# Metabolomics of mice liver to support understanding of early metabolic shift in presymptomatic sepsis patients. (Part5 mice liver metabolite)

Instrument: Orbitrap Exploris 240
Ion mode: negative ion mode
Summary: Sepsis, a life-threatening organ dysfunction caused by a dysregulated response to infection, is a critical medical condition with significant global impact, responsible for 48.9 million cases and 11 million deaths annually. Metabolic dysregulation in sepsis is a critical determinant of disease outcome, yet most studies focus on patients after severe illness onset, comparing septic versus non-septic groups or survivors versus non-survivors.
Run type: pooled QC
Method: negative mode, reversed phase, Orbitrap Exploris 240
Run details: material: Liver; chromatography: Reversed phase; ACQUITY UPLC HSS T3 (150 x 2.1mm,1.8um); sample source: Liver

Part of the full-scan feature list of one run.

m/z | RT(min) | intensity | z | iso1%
187.874 | 3.73 | 2.2e5 | - | -
123.902 | 3.73 | 1.9e5 | - | -
153.913 | 3.73 | 1.7e5 | - | -
293.885 | 3.73 | 1.3e5 | - | -
265.890 | 3.73 | 1.1e5 | - | -
143.884 | 3.73 | 9.8e4 | - | -
119.908 | 3.73 | 7.0e4 | - | -
157.863 | 3.73 | 5.6e4 | - | -
285.853 | 3.73 | 5.3e4 | - | -
216.870 | 3.73 | 4.1e4 | - | -
165.005 | 3.74 | 1.4e5 | - | -
244.130 | 3.76 | 2.3e5 | 1 | 12
167.021 | 3.76 | 2.1e5 | 1 | 7
169.907 | 3.78 | 7.4e4 | - | -
133.907 | 3.81 | 1.4e5 | - | -
596.882 | 3.82 | 5.5e4 | 1 | 41
342.997 | 3.83 | 1.1e5 | - | -
276.018 | 3.83 | 1.0e5 | - | -
264.981 | 3.83 | 9.7e4 | - | -
254.952 | 3.83 | 6.7e4 | - | -
433.948 | 3.83 | 6.3e4 | - | -
360.099 | 3.83 | 6.2e4 | - | -
231.020 | 3.83 | 5.4e4 | - | -
389.003 | 3.83 | 5.2e4 | - | -
213.918 | 3.83 | 4.3e4 | - | -
332.969 | 3.83 | 4.1e4 | - | -
240.872 | 3.86 | 6.1e4 | - | -
151.897 | 3.86 | 3.9e4 | - | -
230.115 | 3.93 | 3.9e4 | - | -
134.865 | 3.99 | 2.6e5 | - | -
136.863 | 3.99 | 1.0e5 | - | -
403.008 | 4.00 | 6.3e4 | - | -
275.044 | 4.02 | 2.6e5 | - | -
426.230 | 4.02 | 2.3e5 | 1 | 19
353.060 | 4.02 | 2.1e5 | 1 | 11
286.081 | 4.02 | 1.9e5 | 1 | 9
331.078 | 4.02 | 1.7e5 | - | -
241.083 | 4.02 | 1.5e5 | - | -
444.011 | 4.02 | 1.4e5 | 1 | 24
494.217 | 4.02 | 1.4e5 | 1 | 19
